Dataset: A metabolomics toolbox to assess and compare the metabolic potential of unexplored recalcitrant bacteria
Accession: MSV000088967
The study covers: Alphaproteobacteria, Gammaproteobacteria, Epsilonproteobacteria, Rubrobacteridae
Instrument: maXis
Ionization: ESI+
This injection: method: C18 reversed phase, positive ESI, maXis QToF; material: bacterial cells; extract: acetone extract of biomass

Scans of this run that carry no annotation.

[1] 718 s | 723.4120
m/z Relative
723.4113 100
199.1325 5

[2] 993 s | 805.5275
m/z Relative
805.5269 100

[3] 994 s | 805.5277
m/z Relative
805.5275 100
307.2635 3

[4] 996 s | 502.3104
m/z Relative
502.3105 100
307.2621 9
500.2967 6
500.7957 6

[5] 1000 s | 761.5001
m/z Relative
761.4998 100
307.2614 3

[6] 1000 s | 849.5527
m/z Relative
849.5530 100
307.2628 2

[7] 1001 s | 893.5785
m/z Relative
893.5782 100

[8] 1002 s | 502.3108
m/z Relative
502.3100 100
307.2626 6

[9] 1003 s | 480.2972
m/z Relative
480.2978 100

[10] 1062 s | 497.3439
m/z Relative
497.3445 100
226.9519 13
90.9765 7
158.9635 6

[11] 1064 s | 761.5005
m/z Relative
761.5000 100
702.4709 6

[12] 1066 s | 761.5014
m/z Relative
761.5009 100
702.4674 3

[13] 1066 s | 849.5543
m/z Relative
849.5520 100

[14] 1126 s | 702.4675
m/z Relative
702.4706 100
226.9513 18
420.2144 18
184.0731 13
90.9767 8
362.9236 5

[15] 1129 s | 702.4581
m/z Relative
226.9506 100
420.2153 86
184.0740 37
90.9765 34
362.9258 19

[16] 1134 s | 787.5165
m/z Relative
787.5164 100
226.9521 4

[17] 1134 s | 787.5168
m/z Relative
787.5168 100

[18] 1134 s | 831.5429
m/z Relative
831.5428 100

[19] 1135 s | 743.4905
m/z Relative
743.4904 100

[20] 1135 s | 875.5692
m/z Relative
875.5690 100
595.3317 1

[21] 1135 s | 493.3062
m/z Relative
493.3058 100
307.2622 1

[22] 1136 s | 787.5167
m/z Relative
787.5159 100
507.2764 1
226.9517 1

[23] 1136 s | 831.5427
m/z Relative
831.5422 100
551.3019 1

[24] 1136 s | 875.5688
m/z Relative
875.5687 100
595.3278 1
667.3464 1
226.9517 1

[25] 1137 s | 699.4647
m/z Relative
699.4640 100
226.9516 2
420.2143 2
184.0728 1

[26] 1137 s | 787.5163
m/z Relative
787.5166 100

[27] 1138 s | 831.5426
m/z Relative
831.5424 100
551.3023 1

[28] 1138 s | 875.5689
m/z Relative
875.5694 100

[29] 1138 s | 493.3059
m/z Relative
493.3050 100
307.2637 2

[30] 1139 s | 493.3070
m/z Relative
493.3052 100
493.8067 52

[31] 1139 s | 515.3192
m/z Relative
515.3191 100
307.2622 2

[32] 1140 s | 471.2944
m/z Relative
471.2922 100
471.7935 43

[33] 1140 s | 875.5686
m/z Relative
875.5688 100

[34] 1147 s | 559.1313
m/z Relative
559.1306 100
226.9507 3

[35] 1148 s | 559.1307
m/z Relative
559.1310 100
557.3458 4
226.9517 4

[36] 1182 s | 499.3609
m/z Relative
499.3595 100
226.9515 26
158.9638 17
90.9765 11

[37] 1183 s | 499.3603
m/z Relative
499.3598 100
226.9509 13
90.9766 6
158.9637 6

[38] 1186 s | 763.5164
m/z Relative
763.5164 100
507.2759 1

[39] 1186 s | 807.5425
m/z Relative
807.5418 100
551.3025 1

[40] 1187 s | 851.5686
m/z Relative
851.5688 100
595.3302 1

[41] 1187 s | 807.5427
m/z Relative
807.5432 100
551.3034 1

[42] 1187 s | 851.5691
m/z Relative
851.5693 100
595.3290 1

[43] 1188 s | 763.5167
m/z Relative
763.5171 100

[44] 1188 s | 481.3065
m/z Relative
481.3058 100
283.2633 2
284.2666 1
133.0856 1

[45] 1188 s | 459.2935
m/z Relative
459.2926 100
283.2634 4
89.0592 1
284.2653 1
133.0852 1

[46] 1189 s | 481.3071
m/z Relative
481.3056 100
283.2635 4
284.2670 1
89.0600 1

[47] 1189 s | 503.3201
m/z Relative
503.3183 100
283.2633 4
284.2664 1
501.3759 1
133.0853 1

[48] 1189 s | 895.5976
m/z Relative
895.5948 100
639.3535 1

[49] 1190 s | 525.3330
m/z Relative
525.3312 100
283.2620 4
284.2661 1

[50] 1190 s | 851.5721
m/z Relative
851.5682 100
595.3298 1
226.9518 1

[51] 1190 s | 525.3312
m/z Relative
525.3312 100
283.2631 5
284.2667 1
133.0865 1

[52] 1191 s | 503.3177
m/z Relative
503.3184 100
283.2630 3
501.3755 1
284.2672 1

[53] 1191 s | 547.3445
m/z Relative
547.3448 100
283.2637 4
284.2663 2
545.4003 1

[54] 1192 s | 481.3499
m/z Relative
481.3499 100
481.3057 13
481.8075 7

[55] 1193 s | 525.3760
m/z Relative
525.3757 100
525.3318 15
525.8331 7

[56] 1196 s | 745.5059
m/z Relative
745.5057 100
463.2509 1

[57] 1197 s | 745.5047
m/z Relative
745.5059 100
745.8812 1

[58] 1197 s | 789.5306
m/z Relative
789.5317 100
507.2776 1
579.2979 1

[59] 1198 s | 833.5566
m/z Relative
833.5584 100
551.3035 1
623.3234 1

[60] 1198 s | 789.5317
m/z Relative
789.5318 100
507.2773 1
579.2981 1

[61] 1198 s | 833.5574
m/z Relative
833.5580 100
551.3026 1
623.3232 1

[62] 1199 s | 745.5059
m/z Relative
745.5048 100
745.8813 1

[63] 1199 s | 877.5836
m/z Relative
877.5847 100
595.3295 1
667.3513 1
